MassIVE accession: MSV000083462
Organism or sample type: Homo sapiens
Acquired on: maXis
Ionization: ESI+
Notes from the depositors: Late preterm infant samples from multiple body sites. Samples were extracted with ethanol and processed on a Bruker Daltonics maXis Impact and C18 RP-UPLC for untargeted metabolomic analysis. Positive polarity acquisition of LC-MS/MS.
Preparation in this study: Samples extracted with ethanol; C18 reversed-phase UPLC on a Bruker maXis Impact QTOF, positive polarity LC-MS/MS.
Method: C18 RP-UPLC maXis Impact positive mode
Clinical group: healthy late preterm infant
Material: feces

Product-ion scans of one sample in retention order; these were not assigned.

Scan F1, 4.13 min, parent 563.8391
	89.064 Th / 32
	99.049 Th / 10
	101.027 Th / 5
	102.073 Th / 5
	124.087 Th / 5
	133.092 Th / 43
	134.096 Th / 3
	144.084 Th / 18
	145.056 Th / 100
	146.059 Th / 8
	166.098 Th / 11
	174.080 Th / 7
	177.120 Th / 26
	188.112 Th / 7
	189.084 Th / 5
	196.094 Th / 7
	218.109 Th / 3
	221.148 Th / 8
	224.091 Th / 4
	233.112 Th / 7
	246.104 Th / 5
	268.119 Th / 4
	277.140 Th / 5
	337.119 Th / 4
	516.307 Th / 7
	516.810 Th / 3
	561.993 Th / 5
	562.330 Th / 3

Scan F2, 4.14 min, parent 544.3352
	73.032 Th / 11
	80.059 Th / 16
	86.042 Th / 2
	87.048 Th / 8
	89.064 Th / 45
	90.067 Th / 2
	99.048 Th / 12
	101.028 Th / 5
	102.072 Th / 25
	111.079 Th / 6
	124.087 Th / 17
	127.045 Th / 2
	133.092 Th / 66
	134.095 Th / 5
	145.056 Th / 100
	146.059 Th / 5
	146.100 Th / 9
	155.107 Th / 10
	177.120 Th / 20
	221.147 Th / 3
	233.088 Th / 6
	337.119 Th / 37
	338.122 Th / 4
	437.255 Th / 2
	481.284 Th / 3
	525.311 Th / 2

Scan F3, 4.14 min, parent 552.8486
	73.033 Th / 3
	80.057 Th / 2
	87.049 Th / 6
	89.064 Th / 37
	99.049 Th / 13
	101.027 Th / 4
	102.073 Th / 8
	124.087 Th / 9
	131.075 Th / 2
	133.092 Th / 48
	134.095 Th / 3
	144.083 Th / 6
	145.056 Th / 100
	146.060 Th / 7
	146.099 Th / 3
	155.107 Th / 5
	166.097 Th / 4
	177.120 Th / 21
	189.085 Th / 5
	213.133 Th / 10
	221.149 Th / 6
	225.079 Th / 7
	233.112 Th / 8
	249.171 Th / 2
	277.140 Th / 4
	525.313 Th / 3

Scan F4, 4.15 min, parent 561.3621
	87.048 Th / 5
	89.064 Th / 40
	99.048 Th / 10
	101.028 Th / 5
	102.073 Th / 9
	124.086 Th / 7
	131.077 Th / 4
	133.092 Th / 57
	134.096 Th / 4
	144.083 Th / 14
	145.056 Th / 100
	146.060 Th / 5
	155.107 Th / 5
	166.097 Th / 9
	174.081 Th / 6
	177.120 Th / 27
	189.084 Th / 4
	196.095 Th / 6
	221.148 Th / 7
	224.089 Th / 4
	233.112 Th / 8
	246.105 Th / 5
	268.118 Th / 5
	290.132 Th / 4
	337.119 Th / 10
	437.256 Th / 4
	481.282 Th / 6
	525.309 Th / 5

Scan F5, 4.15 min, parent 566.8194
	73.032 Th / 5
	80.059 Th / 9
	87.049 Th / 6
	89.064 Th / 40
	99.049 Th / 11
	101.029 Th / 5
	102.073 Th / 20
	111.078 Th / 4
	124.086 Th / 20
	131.076 Th / 3
	133.092 Th / 69
	134.095 Th / 4
	144.084 Th / 10
	145.056 Th / 100
	146.060 Th / 7
	146.100 Th / 9
	155.106 Th / 9
	166.097 Th / 7
	168.115 Th / 3
	177.120 Th / 29
	189.085 Th / 4
	196.095 Th / 4
	221.148 Th / 5
	233.112 Th / 7
	378.170 Th / 3
	391.180 Th / 4
	516.309 Th / 4
	566.820 Th / 78

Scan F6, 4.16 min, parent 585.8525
	87.049 Th / 3
	89.064 Th / 30
	99.048 Th / 8
	101.028 Th / 4
	102.072 Th / 4
	124.086 Th / 4
	133.092 Th / 47
	144.083 Th / 19
	145.056 Th / 100
	146.059 Th / 6
	146.100 Th / 3
	155.107 Th / 3
	166.098 Th / 13
	174.081 Th / 6
	177.120 Th / 28
	188.112 Th / 7
	189.084 Th / 6
	196.094 Th / 6
	218.109 Th / 3
	221.148 Th / 7
	224.091 Th / 4
	233.112 Th / 9
	246.104 Th / 5
	268.119 Th / 5
	277.140 Th / 6
	290.132 Th / 4
	312.147 Th / 3
	538.322 Th / 6

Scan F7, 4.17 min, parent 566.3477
	73.033 Th / 9
	80.059 Th / 13
	86.041 Th / 2
	87.048 Th / 5
	89.064 Th / 40
	99.049 Th / 12
	101.029 Th / 4
	102.072 Th / 24
	111.078 Th / 6
	117.096 Th / 3
	124.086 Th / 20
	127.045 Th / 2
	131.076 Th / 3
	133.092 Th / 61
	134.095 Th / 4
	144.084 Th / 3
	145.056 Th / 100
	146.058 Th / 6
	146.101 Th / 11
	155.107 Th / 11
	175.104 Th / 2
	177.120 Th / 26
	189.083 Th / 3
	221.148 Th / 4
	233.111 Th / 4
	337.120 Th / 4

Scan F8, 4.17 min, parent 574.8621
	80.059 Th / 3
	87.048 Th / 5
	89.064 Th / 31
	99.049 Th / 12
	101.027 Th / 3
	102.072 Th / 7
	124.086 Th / 9
	131.075 Th / 4
	133.091 Th / 47
	134.095 Th / 3
	144.083 Th / 8
	145.056 Th / 100
	146.059 Th / 6
	146.099 Th / 5
	155.107 Th / 5
	166.096 Th / 4
	177.120 Th / 23
	188.111 Th / 2
	189.084 Th / 5
	221.148 Th / 5
	233.112 Th / 9
	277.139 Th / 4
	337.120 Th / 6
	365.154 Th / 7
	437.255 Th / 2
	525.311 Th / 4
	569.336 Th / 3
	573.310 Th / 3

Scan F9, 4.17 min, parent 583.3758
	87.048 Th / 4
	89.064 Th / 35
	99.048 Th / 7
	101.028 Th / 4
	102.073 Th / 7
	124.086 Th / 6
	131.075 Th / 3
	133.092 Th / 51
	144.083 Th / 18
	145.056 Th / 100
	146.059 Th / 7
	146.101 Th / 4
	155.107 Th / 5
	166.097 Th / 9
	174.081 Th / 4
	177.120 Th / 28
	188.112 Th / 5
	189.084 Th / 6
	196.094 Th / 5
	218.109 Th / 4
	221.147 Th / 8
	224.091 Th / 4
	233.111 Th / 9
	246.104 Th / 6
	268.119 Th / 5
	277.141 Th / 5
	290.133 Th / 4
	312.147 Th / 3

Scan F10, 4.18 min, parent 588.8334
	87.048 Th / 2
	89.064 Th / 20
	99.049 Th / 8
	102.073 Th / 4
	124.087 Th / 4
	133.091 Th / 30
	134.096 Th / 2
	144.083 Th / 12
	145.056 Th / 63
	146.059 Th / 5
	155.106 Th / 3
	166.097 Th / 8
	174.081 Th / 3
	177.120 Th / 19
	188.111 Th / 3
	189.084 Th / 3
	196.094 Th / 2
	210.126 Th / 2
	221.147 Th / 6
	233.111 Th / 5
	277.140 Th / 3
	343.179 Th / 4
	481.280 Th / 3
	525.311 Th / 4
	538.322 Th / 4
	538.822 Th / 2
	569.336 Th / 2
	588.834 Th / 100

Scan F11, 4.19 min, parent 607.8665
	87.048 Th / 4
	89.064 Th / 25
	99.049 Th / 8
	101.027 Th / 3
	102.073 Th / 4
	124.086 Th / 4
	133.092 Th / 45
	144.083 Th / 19
	145.056 Th / 100
	146.060 Th / 7
	155.106 Th / 4
	166.098 Th / 14
	174.080 Th / 5
	177.120 Th / 24
	188.112 Th / 7
	189.084 Th / 5
	196.095 Th / 4
	210.126 Th / 4
	221.148 Th / 8
	224.089 Th / 4
	233.112 Th / 9
	246.105 Th / 5
	268.119 Th / 5
	277.140 Th / 6
	290.133 Th / 4
	560.336 Th / 6
	606.024 Th / 4
	606.357 Th / 3

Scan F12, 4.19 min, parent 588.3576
	73.033 Th / 6
	80.059 Th / 9
	87.048 Th / 9
	89.064 Th / 37
	99.049 Th / 11
	101.028 Th / 3
	102.072 Th / 22
	111.078 Th / 4
	117.096 Th / 2
	124.086 Th / 23
	131.076 Th / 3
	133.092 Th / 63
	134.095 Th / 4
	144.083 Th / 7
	145.056 Th / 100
	146.059 Th / 7
	146.101 Th / 10
	155.106 Th / 10
	166.098 Th / 4
	168.114 Th / 2
	177.120 Th / 28
	178.123 Th / 2
	189.083 Th / 4
	199.134 Th / 3
	221.148 Th / 5
	233.112 Th / 5
	277.138 Th / 3
	525.309 Th / 3

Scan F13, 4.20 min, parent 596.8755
	80.059 Th / 3
	87.048 Th / 3
	89.064 Th / 31
	99.049 Th / 7
	101.028 Th / 4
	102.072 Th / 7
	124.086 Th / 10
	131.075 Th / 3
	133.092 Th / 50
	134.096 Th / 2
	144.084 Th / 8
	145.056 Th / 100
	146.059 Th / 6
	146.101 Th / 5
	155.106 Th / 6
	166.098 Th / 5
	175.103 Th / 2
	177.120 Th / 26
	188.112 Th / 2
	189.084 Th / 6
	199.133 Th / 2
	221.147 Th / 8
	233.112 Th / 9
	265.176 Th / 2
	277.140 Th / 4
	569.339 Th / 2
	595.321 Th / 4

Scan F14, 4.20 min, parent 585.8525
	73.032 Th / 7
	80.059 Th / 12
	87.049 Th / 8
	89.064 Th / 43
	99.048 Th / 10
	101.028 Th / 3
	102.072 Th / 22
	111.078 Th / 4
	113.065 Th / 2
	124.086 Th / 25
	131.076 Th / 3
	133.092 Th / 66
	134.096 Th / 4
	144.083 Th / 4
	145.056 Th / 100
	146.059 Th / 5
	146.101 Th / 10
	155.106 Th / 10
	166.096 Th / 2
	175.104 Th / 2
	177.119 Th / 22
	178.123 Th / 2
	189.083 Th / 4
	221.147 Th / 4
	233.111 Th / 5
	277.139 Th / 3
	481.281 Th / 2
	525.308 Th / 2

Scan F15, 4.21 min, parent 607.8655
	73.032 Th / 3
	80.059 Th / 5
	87.048 Th / 4
	89.064 Th / 35
	99.048 Th / 8
	101.027 Th / 3
	102.072 Th / 11
	124.086 Th / 12
	131.076 Th / 3
	133.092 Th / 55
	134.095 Th / 3
	144.083 Th / 11
	145.056 Th / 100
	146.059 Th / 7
	146.101 Th / 6
	155.106 Th / 7
	166.097 Th / 9
	174.080 Th / 3
	177.120 Th / 27
	188.111 Th / 5
	189.084 Th / 5
	196.094 Th / 4
	221.148 Th / 6
	233.111 Th / 6
	246.103 Th / 3
	277.139 Th / 4
	560.334 Th / 4
	606.019 Th / 4

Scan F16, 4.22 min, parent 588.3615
	73.032 Th / 12
	80.059 Th / 13
	86.040 Th / 4
	87.047 Th / 11
	89.064 Th / 56
	90.067 Th / 4
	99.048 Th / 12
	101.028 Th / 6
	102.072 Th / 33
	111.079 Th / 3
	117.095 Th / 4
	124.087 Th / 19
	127.046 Th / 3
	131.075 Th / 5
	133.092 Th / 81
	134.093 Th / 4
	145.056 Th / 100
	146.059 Th / 10
	146.100 Th / 12
	155.107 Th / 14
	168.114 Th / 3
	177.120 Th / 37
	178.123 Th / 3
	199.133 Th / 3
	221.149 Th / 8
	233.112 Th / 4
	437.256 Th / 3
	525.308 Th / 3

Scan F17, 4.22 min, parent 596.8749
	73.033 Th / 3
	80.059 Th / 5
	87.049 Th / 7
	89.064 Th / 44
	99.048 Th / 11
	101.028 Th / 5
	102.073 Th / 8
	124.087 Th / 12
	131.075 Th / 3
	133.092 Th / 65
	144.083 Th / 5
	145.056 Th / 100
	146.060 Th / 6
	146.100 Th / 6
	155.106 Th / 6
	166.098 Th / 4
	175.104 Th / 3
	177.119 Th / 34
	189.081 Th / 6
	199.133 Th / 4
	221.148 Th / 6
	233.111 Th / 8
	277.142 Th / 4
	353.264 Th / 5
	371.274 Th / 3
	481.279 Th / 4
	595.319 Th / 4
	595.363 Th / 3

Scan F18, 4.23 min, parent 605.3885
	80.059 Th / 4
	87.049 Th / 7
	89.064 Th / 36
	99.048 Th / 11
	101.028 Th / 5
	102.072 Th / 12
	124.086 Th / 10
	131.077 Th / 5
	133.092 Th / 65
	134.095 Th / 5
	144.084 Th / 15
	145.055 Th / 100
	146.059 Th / 4
	146.102 Th / 6
	155.105 Th / 6
	166.096 Th / 8
	177.120 Th / 31
	188.111 Th / 4
	189.084 Th / 4
	221.147 Th / 6
	233.111 Th / 7
	246.104 Th / 4
	277.139 Th / 4
	337.120 Th / 4
	365.155 Th / 7
	481.282 Th / 4
	525.313 Th / 4
	569.337 Th / 5

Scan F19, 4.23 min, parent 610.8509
	73.033 Th / 7
	80.059 Th / 10
	86.040 Th / 3
	87.049 Th / 8
	89.064 Th / 42
	90.067 Th / 2
	99.049 Th / 8
	101.028 Th / 4
	102.072 Th / 23
	111.078 Th / 6
	124.086 Th / 25
	131.075 Th / 4
	133.091 Th / 76
	134.094 Th / 5
	144.084 Th / 5
	145.056 Th / 100
	146.059 Th / 7
	146.100 Th / 12
	155.105 Th / 12
	166.098 Th / 2
	168.115 Th / 3
	175.104 Th / 2
	177.120 Th / 28
	189.086 Th / 4
	199.135 Th / 3
	221.147 Th / 4
	233.111 Th / 3
	610.846 Th / 33

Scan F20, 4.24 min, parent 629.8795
	80.058 Th / 3
	87.048 Th / 6
	89.064 Th / 34
	99.048 Th / 8
	101.028 Th / 3
	102.072 Th / 8
	124.086 Th / 9
	131.075 Th / 3
	133.091 Th / 55
	134.094 Th / 4
	144.083 Th / 15
	145.055 Th / 100
	146.059 Th / 7
	146.100 Th / 5
	155.106 Th / 6
	166.097 Th / 12
	174.079 Th / 3
	175.104 Th / 3
	177.120 Th / 27
	188.110 Th / 6
	189.083 Th / 7
	196.092 Th / 3
	221.148 Th / 9
	233.112 Th / 9
	246.105 Th / 4
	277.140 Th / 5
	290.133 Th / 3
	582.350 Th / 4

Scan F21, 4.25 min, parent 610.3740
	73.033 Th / 5
	80.059 Th / 13
	86.040 Th / 4
	87.048 Th / 7
	89.064 Th / 40
	99.048 Th / 10
	101.027 Th / 3
	102.072 Th / 29
	111.078 Th / 3
	117.096 Th / 5
	124.086 Th / 29
	131.076 Th / 3
	133.091 Th / 70
	134.095 Th / 3
	145.055 Th / 100
	146.058 Th / 6
	146.100 Th / 13
	155.105 Th / 11
	168.114 Th / 3
	175.105 Th / 4
	177.120 Th / 29
	178.122 Th / 3
	189.084 Th / 2
	221.146 Th / 6
	233.111 Th / 5
	277.140 Th / 5
	337.117 Th / 3

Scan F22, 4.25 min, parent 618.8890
	87.049 Th / 7
	89.064 Th / 33
	99.048 Th / 6
	101.029 Th / 5
	102.072 Th / 7
	124.086 Th / 8
	133.091 Th / 51
	134.094 Th / 4
	144.083 Th / 9
	145.055 Th / 100
	146.059 Th / 6
	146.101 Th / 4
	155.106 Th / 6
	166.096 Th / 4
	177.119 Th / 22
	189.084 Th / 5
	221.146 Th / 7
	233.111 Th / 9
	277.138 Th / 5
	337.118 Th / 3
	393.987 Th / 4
	456.005 Th / 4
	476.014 Th / 6
	478.009 Th / 9
	481.281 Th / 3
	540.028 Th / 22
	541.026 Th / 3
	558.039 Th / 9

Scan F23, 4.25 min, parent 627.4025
	73.033 Th / 3
	80.060 Th / 4
	87.048 Th / 8
	89.064 Th / 40
	99.049 Th / 8
	101.028 Th / 4
	102.072 Th / 13
	124.086 Th / 9
	131.075 Th / 4
	133.091 Th / 52
	144.083 Th / 16
	145.055 Th / 100
	146.059 Th / 4
	146.100 Th / 6
	155.105 Th / 6
	166.097 Th / 11
	168.112 Th / 4
	177.120 Th / 27
	188.111 Th / 4
	189.082 Th / 8
	221.146 Th / 8
	233.112 Th / 5
	246.103 Th / 3
	265.176 Th / 3
	268.116 Th / 4
	277.140 Th / 5
	290.132 Th / 4
	624.058 Th / 5

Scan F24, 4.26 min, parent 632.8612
	73.032 Th / 7
	80.058 Th / 8
	87.048 Th / 8
	89.063 Th / 43
	90.068 Th / 3
	99.049 Th / 12
	101.027 Th / 4
	102.072 Th / 23
	117.095 Th / 4
	124.086 Th / 23
	133.091 Th / 76
	134.095 Th / 5
	144.083 Th / 7
	145.055 Th / 100
	146.058 Th / 7
	146.101 Th / 13
	155.106 Th / 12
	166.097 Th / 6
	168.115 Th / 3
	177.119 Th / 34
	188.111 Th / 4
	189.084 Th / 5
	199.133 Th / 3
	221.147 Th / 6
	233.112 Th / 8
	277.138 Th / 3
	391.177 Th / 3
	632.862 Th / 59

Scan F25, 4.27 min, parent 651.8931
	87.048 Th / 3
	89.064 Th / 18
	99.048 Th / 4
	102.071 Th / 3
	124.086 Th / 4
	133.091 Th / 28
	144.083 Th / 10
	145.055 Th / 62
	146.058 Th / 5
	146.099 Th / 3
	155.106 Th / 4
	166.097 Th / 8
	177.119 Th / 18
	188.111 Th / 4
	189.085 Th / 3
	221.148 Th / 5
	233.112 Th / 6
	246.104 Th / 2
	268.117 Th / 2
	277.137 Th / 4
	337.118 Th / 100
	338.122 Th / 22
	339.124 Th / 2

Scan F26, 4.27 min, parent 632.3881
	73.032 Th / 7
	80.058 Th / 14
	86.040 Th / 4
	87.048 Th / 7
	89.064 Th / 43
	99.049 Th / 10
	101.027 Th / 4
	102.072 Th / 27
	111.079 Th / 6
	117.094 Th / 3
	124.086 Th / 35
	127.044 Th / 4
	131.077 Th / 5
	133.092 Th / 79
	134.095 Th / 4
	144.083 Th / 4
	145.055 Th / 100
	146.059 Th / 10
	146.100 Th / 18
	155.106 Th / 14
	168.114 Th / 5
	175.104 Th / 4
	177.119 Th / 30
	189.085 Th / 4
	199.134 Th / 3
	221.147 Th / 8
	233.111 Th / 6
	277.140 Th / 4

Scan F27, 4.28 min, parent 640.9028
	73.033 Th / 3
	80.059 Th / 4
	86.041 Th / 2
	87.048 Th / 7
	89.063 Th / 33
	99.048 Th / 8
	101.026 Th / 4
	102.072 Th / 10
	124.085 Th / 12
	131.075 Th / 2
	133.092 Th / 65
	134.094 Th / 4
	144.083 Th / 9
	145.055 Th / 100
	146.058 Th / 7
	146.099 Th / 4
	155.106 Th / 7
	166.097 Th / 7
	177.120 Th / 27
	188.111 Th / 4
	189.084 Th / 6
	199.135 Th / 3
	221.147 Th / 7
	233.112 Th / 11
	277.138 Th / 7
	639.344 Th / 4

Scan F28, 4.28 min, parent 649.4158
	89.064 Th / 11
	99.048 Th / 2
	102.072 Th / 2
	124.086 Th / 3
	133.091 Th / 16
	144.083 Th / 6
	145.055 Th / 29
	146.058 Th / 2
	149.065 Th / 3
	155.106 Th / 2
	166.097 Th / 4
	177.119 Th / 8
	189.083 Th / 2
	221.147 Th / 3
	233.111 Th / 2
	337.118 Th / 100
	338.121 Th / 14

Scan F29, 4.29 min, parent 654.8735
	73.033 Th / 4
	80.058 Th / 6
	87.048 Th / 5
	89.064 Th / 34
	99.048 Th / 7
	101.027 Th / 4
	102.072 Th / 18
	124.086 Th / 17
	131.074 Th / 4
	133.091 Th / 65
	134.094 Th / 4
	144.083 Th / 9
	145.055 Th / 97
	146.059 Th / 7
	146.100 Th / 13
	155.106 Th / 11
	166.097 Th / 9
	177.120 Th / 29
	188.112 Th / 5
	189.084 Th / 5
	213.133 Th / 3
	221.147 Th / 6
	233.110 Th / 9
	277.139 Th / 4
	337.119 Th / 100
	338.123 Th / 44
	339.124 Th / 7
	654.875 Th / 79

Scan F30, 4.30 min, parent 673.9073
	87.048 Th / 3
	89.064 Th / 33
	99.048 Th / 7
	101.028 Th / 4
	102.072 Th / 5
	124.086 Th / 7
	131.075 Th / 3
	133.091 Th / 51
	134.094 Th / 3
	144.083 Th / 17
	145.055 Th / 100
	146.059 Th / 7
	146.099 Th / 4
	155.106 Th / 5
	166.097 Th / 15
	175.104 Th / 3
	177.119 Th / 29
	188.112 Th / 10
	189.083 Th / 7
	210.125 Th / 4
	221.147 Th / 11
	232.138 Th / 3
	233.111 Th / 10
	265.175 Th / 3
	268.118 Th / 3
	277.139 Th / 7
	337.118 Th / 4
	365.151 Th / 6
